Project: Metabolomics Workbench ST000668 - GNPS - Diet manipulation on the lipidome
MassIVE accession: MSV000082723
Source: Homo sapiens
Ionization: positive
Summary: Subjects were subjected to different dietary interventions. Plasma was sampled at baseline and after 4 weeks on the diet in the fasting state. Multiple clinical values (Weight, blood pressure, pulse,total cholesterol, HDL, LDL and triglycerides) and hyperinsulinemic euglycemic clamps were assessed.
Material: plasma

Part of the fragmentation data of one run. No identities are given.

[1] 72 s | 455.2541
>10%	59.062 207.102 263.126 397.198 419.181 435.157 442.256
<10%	135.081 199.111 399.211

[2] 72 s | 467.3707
>10%	207.101 263.129 397.199 405.165 419.180 435.153 455.250 465.227
<10%	399.199 442.255

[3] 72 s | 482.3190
>10%	184.072 207.103 263.128 397.202 405.168 419.183 435.156 442.266 465.221 482.322

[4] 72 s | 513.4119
>10%	184.073 207.102 263.129 397.200 405.167 419.181 435.155 455.257 465.224 482.322

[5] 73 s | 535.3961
>10%	184.073 518.323 520.337 535.394
<10%	124.999 339.251 397.200 419.186 465.225 502.327

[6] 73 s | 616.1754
>10%	184.072 518.323 520.338 535.394 616.171
<10%	339.249 397.199 482.321 502.326 518.401

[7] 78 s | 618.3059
>10%	507.245 542.320 566.320 618.303
<10%	483.246 502.258 558.284

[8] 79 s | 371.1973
>10%	57.072 59.065 133.064 159.019 215.080 231.096 371.196
<10%	159.116 275.136

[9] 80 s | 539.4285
>10%	249.113 337.273 371.199 385.272 478.290 488.300 498.398 516.304 526.292 526.346

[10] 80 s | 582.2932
>10%	499.222 558.293 582.293
<10%	337.270 385.273 478.288 488.296 516.300 523.220 526.289

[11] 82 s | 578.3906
>10%	184.073 502.329 520.339
<10%	578.391

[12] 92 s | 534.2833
>10%	184.072 520.339
<10%	475.219 502.328

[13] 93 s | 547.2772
>10%	184.073 185.076 475.220 520.337 529.346 534.293
<10%	104.107 125.000 502.327 547.279

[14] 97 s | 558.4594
>10%	133.085 177.112 371.227 556.440
<10%	372.233 373.232 521.418 523.427 539.417 546.353

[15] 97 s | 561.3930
>10%	371.226 556.438 558.446 561.395
<10%	177.111 372.231 373.232 523.430 539.411 546.354

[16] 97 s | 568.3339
>10%	509.262 556.440 558.447 561.395 568.335
<10%	371.228

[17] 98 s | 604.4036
>10%	415.253 546.354 600.466
<10%	177.110 459.245 509.263 518.319 561.400 568.336 583.437

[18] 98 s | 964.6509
>10%	415.252 518.319 546.353 600.466 964.655
<10%	459.248 496.338 561.394 568.334 604.407

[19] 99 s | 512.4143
>10%	133.086 184.074 327.201 478.328 496.339 512.415
<10%	125.000 177.112 313.274 495.388

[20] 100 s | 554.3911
>10%	184.073 459.248 496.339 518.321 522.354
<10%	313.273 478.327 504.341 512.413 554.390

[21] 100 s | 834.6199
>10%	184.073 459.246 496.338 518.320 522.355 577.371 594.307 834.614
<10%	534.287 635.389

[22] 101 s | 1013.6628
>10%	518.321 991.670 1013.651
<10%	459.247 496.338

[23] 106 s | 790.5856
>10%	591.357 702.534 790.588
<10%	133.085 177.111 503.303 773.558

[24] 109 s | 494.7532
>10%	195.122 363.310 380.335
<10%	133.085 151.098 177.113 184.072 380.249 441.332 476.384

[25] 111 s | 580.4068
>10%	184.073 522.355 580.406
<10%	504.344

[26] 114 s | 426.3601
>10%	133.086 151.096 319.288 426.357
<10%	57.043 60.081 85.031 336.327 409.333

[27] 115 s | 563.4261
>10%	485.263 522.355 544.337 563.428
<10%	146.982 184.074 339.248 339.291 504.345

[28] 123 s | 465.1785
>10%	145.105 175.154 213.051 235.149 325.212 348.282 353.186 353.319 449.357 465.183

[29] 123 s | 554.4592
>10%	353.186 503.333 554.461
<10%	235.143 327.199 348.290 465.181 496.332 503.251 509.183

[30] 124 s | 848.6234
>10%	503.332 554.258 554.462 591.336 591.386 591.459 635.384 848.625
<10%	133.087 353.182

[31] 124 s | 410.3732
>10%	59.062 374.296 374.313 410.378
<10%	101.067

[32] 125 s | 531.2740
>10%	119.086 184.073 492.343 510.354 531.273
<10%	125.000 133.064 327.289

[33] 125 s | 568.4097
>10%	119.086 263.127 510.352 531.272 548.300
<10%	133.064 184.072 397.200 411.179 548.365

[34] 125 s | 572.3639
>10%	371.226 510.352 531.271 570.454
<10%	133.085 177.110 397.200 531.380 548.299 553.428

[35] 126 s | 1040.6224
>10%	510.354 576.329 589.325 1040.618
<10%	492.343 531.271

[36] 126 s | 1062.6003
>10%	510.353 532.334 1040.613
<10%	492.341 576.329 589.322 1062.595

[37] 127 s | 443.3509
>10%	223.051 279.114 321.028 335.180 377.091 433.155
<10%	147.117 215.143 244.996 271.204

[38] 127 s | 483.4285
>10%	133.085 283.175 284.178 377.091 433.152 443.333 466.380
<10%	177.112 321.028 335.177

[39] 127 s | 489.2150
>10%	283.174 284.179 321.028 377.092 433.153 443.333 466.379 483.367 483.407 489.216

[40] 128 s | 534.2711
>10%	377.092 433.155 473.265 532.276 532.338 534.275
<10%	244.998 321.030 327.289 489.214

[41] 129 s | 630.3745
>10%	377.092 433.153 473.263 532.336 534.275 630.378
<10%	321.029 489.216 493.210 534.342

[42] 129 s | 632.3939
>10%	102.128 377.093 433.155 473.261 531.272 532.336 534.273 534.345 630.377 632.392

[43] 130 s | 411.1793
>10%	133.065 147.019 165.031 195.125 241.062 292.987 321.026 331.211 377.088 395.205

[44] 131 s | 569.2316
>10%	283.174 438.376 465.377 482.361 482.403 569.228
<10%	133.085 177.111 239.148 421.350

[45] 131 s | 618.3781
>10%	88.113 283.175 482.402 569.228 569.415 618.375
<10%	438.376 465.377 482.361 531.274

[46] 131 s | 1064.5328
>10%	482.402 531.271 569.228 569.416 576.329 618.375 618.475
<10%	532.335 533.339 1064.539

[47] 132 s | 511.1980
>10%	184.073 185.076 195.122 377.325 394.352 455.134 491.222 493.346 508.373 511.197

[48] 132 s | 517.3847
>10%	184.072 455.136 508.374 511.194 511.355 517.382
<10%	195.122 377.326 394.353 493.345

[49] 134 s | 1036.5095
>10%	531.272 547.331 548.299 553.255 716.549 760.575 1036.508
<10%	119.086 397.197 503.306

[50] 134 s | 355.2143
>10%	313.202 331.215
<10%	56.968

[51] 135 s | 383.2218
>10%	119.085 313.205 331.215 355.282 373.259
<10%	147.113 354.154 355.219 355.246 383.221

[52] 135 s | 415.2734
>10%	331.215 355.281 399.307
<10%	313.206 355.250 373.261 383.200 383.329 415.273

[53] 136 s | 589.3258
>10%	59.063 263.127 531.273 576.331 589.326
<10%	119.086 307.117 397.201 411.179 548.300

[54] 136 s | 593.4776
>10%	531.271 576.328 589.324 589.426 593.471
<10%	263.127 397.198 411.181 548.298 576.458

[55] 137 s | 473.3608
>10%	59.063 149.021 167.034 391.278 473.366
<10%	149.046 191.073

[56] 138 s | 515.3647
>10%	321.027 377.091 433.153 489.215 506.244
<10%	147.020 165.030 437.146 473.358 506.356

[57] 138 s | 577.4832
>10%	119.086 120.089 184.073 341.304 487.279 524.370 532.276 546.351 577.482
<10%	489.217

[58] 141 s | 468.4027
>10%	151.097 333.302 350.326 377.264 378.270 378.354 405.366 415.349 433.366 451.372

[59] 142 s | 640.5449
>10%	371.226 584.471 640.549
<10%	133.086 177.112 545.406 567.444 577.482

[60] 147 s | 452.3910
>10%	89.061 133.085 149.023 239.150 391.279 391.360 435.363
<10%	167.035 177.111 435.380

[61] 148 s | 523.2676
>10%	283.176 479.391 496.420 501.375
<10%	177.110 184.073 239.149 452.392 496.343 523.270

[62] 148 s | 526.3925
>10%	184.074 506.360 524.371
<10%	104.108 124.999 185.075 186.077 341.305 447.288 508.365

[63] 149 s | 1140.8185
>10%	487.278 546.353 1069.715
<10%	622.338

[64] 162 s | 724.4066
>10%	88.113 337.023 393.087 525.179 581.241 637.304 724.407
<10%	469.117

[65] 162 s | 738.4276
>10%	525.178 581.240 637.302 724.407 738.417
<10%	102.128

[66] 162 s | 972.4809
>10%	581.242 637.303 638.310 654.331
<10%	655.333 724.408 738.421 972.480

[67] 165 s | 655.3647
>10%	582.245 638.306
<10%	525.179 526.183 581.242 637.304

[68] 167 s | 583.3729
>10%	219.174 239.150 353.267 435.367 452.393
<10%	133.088 177.110 313.273 353.327 417.387

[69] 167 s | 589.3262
>10%	59.063 219.174 239.151 353.266 589.325
<10%	313.272 435.368 452.393 583.246 583.386

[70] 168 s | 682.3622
>10%	619.490 637.304 682.362
<10%	339.250 525.180 581.242 589.326 619.378

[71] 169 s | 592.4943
>10%	531.273 553.254 569.226
<10%	263.126 397.201 411.177 419.183 433.152 557.458 575.468

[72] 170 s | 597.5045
>10%	531.274 553.254 569.228 575.465
<10%	377.094 397.199 433.153 557.452 562.495 592.338

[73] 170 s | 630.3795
>10%	245.226 263.236 281.247 299.258 317.268 531.272 553.255 579.496 597.446 597.505

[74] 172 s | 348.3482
>10%	57.071 239.236 313.273 331.287 348.346
<10%	71.088 83.088 95.085 137.131 257.249

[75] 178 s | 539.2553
>10%	124.998 159.083 184.073 510.390 520.373 539.249
<10%	131.084 185.092 483.187 503.422

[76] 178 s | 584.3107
>10%	263.127 397.200 531.272 576.331
<10%	119.085 411.180 510.389 538.385 539.251 584.306

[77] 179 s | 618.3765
>10%	88.113 151.076 397.200 417.371 531.273 557.381 576.328 589.324 610.425 618.380

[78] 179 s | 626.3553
>10%	339.249 531.273 619.488
<10%	417.375 576.328 589.326 610.432 618.381 619.373 626.355

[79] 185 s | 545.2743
>10%	165.030 183.039 228.998 295.223 321.239 379.108 397.209 435.166 478.387 545.282

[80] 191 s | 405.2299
>10%	253.252 327.288 345.299 351.305
<10%	271.261 313.306 341.234 362.324 401.281 405.231

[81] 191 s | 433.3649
>10%	253.252 327.288 345.298 351.307
<10%	271.259 313.309 362.327 405.225 423.235 433.368

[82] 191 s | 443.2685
>10%	253.252 327.289 341.233 345.297 351.306 359.243
<10%	271.265 362.321 383.248 433.366

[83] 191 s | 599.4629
>10%	219.173 220.176 327.288 341.236 345.298 351.309 577.478 599.462
<10%	359.246 383.281

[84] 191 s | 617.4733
>10%	219.175 220.177 327.288 341.235 345.299 351.308 577.474 599.408 599.461 617.473

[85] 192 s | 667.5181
>10%	327.287 341.235 345.300 359.246 599.462 607.500 617.476 638.424 667.515
<10%	351.306

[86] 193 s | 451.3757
>10%	369.287 381.297 451.374
<10%	315.234 411.408 429.252 429.290 429.329

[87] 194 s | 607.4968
>10%	219.174 341.238 369.289 381.294 451.375 543.473 561.486 579.494 607.497
<10%	429.323

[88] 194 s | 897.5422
>10%	341.236 369.286 451.376 553.255 561.486 579.494
<10%	381.301 543.482 596.520 607.489

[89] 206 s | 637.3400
>10%	219.174 597.396 597.439
<10%	165.032 353.188 525.214 562.489 580.371 581.275 597.522

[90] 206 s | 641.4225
>10%	219.174 353.186 581.273 597.395 637.302 637.336 641.427
<10%	525.215 562.482 637.554

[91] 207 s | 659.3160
>10%	637.314 654.331
<10%	353.189 581.275

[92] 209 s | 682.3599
>10%	184.072 425.322 552.402 637.338 682.364
<10%	133.064 353.188 534.392 581.273 637.297

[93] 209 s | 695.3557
>10%	59.063 425.324 552.401 637.342 682.364 695.362
<10%	184.074 353.189 581.276 665.341

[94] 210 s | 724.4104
>10%	425.328 552.401 637.342 682.365 695.358
<10%	88.114 353.185 580.539 581.276 695.483

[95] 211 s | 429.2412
>10%	149.023 167.032 279.157 391.281 413.263
<10%	191.070 209.084 279.092 284.289 301.139

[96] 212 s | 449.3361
>10%	59.063 149.023 167.033 279.154 284.298 391.282 413.265 436.341 449.335
<10%	191.072

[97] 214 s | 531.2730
>10%	119.085 133.064 307.115 356.292 363.171 383.331 531.276
<10%	117.069 475.293 492.401

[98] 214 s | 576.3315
>10%	119.085 133.064 307.111 356.295 383.329 397.201 531.272 576.327
<10%	411.177 492.394

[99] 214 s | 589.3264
>10%	59.063 383.329 397.203 531.275 576.329 589.321
<10%	133.064 411.180 492.399 576.466

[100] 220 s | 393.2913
>10%	149.023 150.027 151.028 167.032 168.037 169.038 332.292 393.292
<10%	281.166 348.327
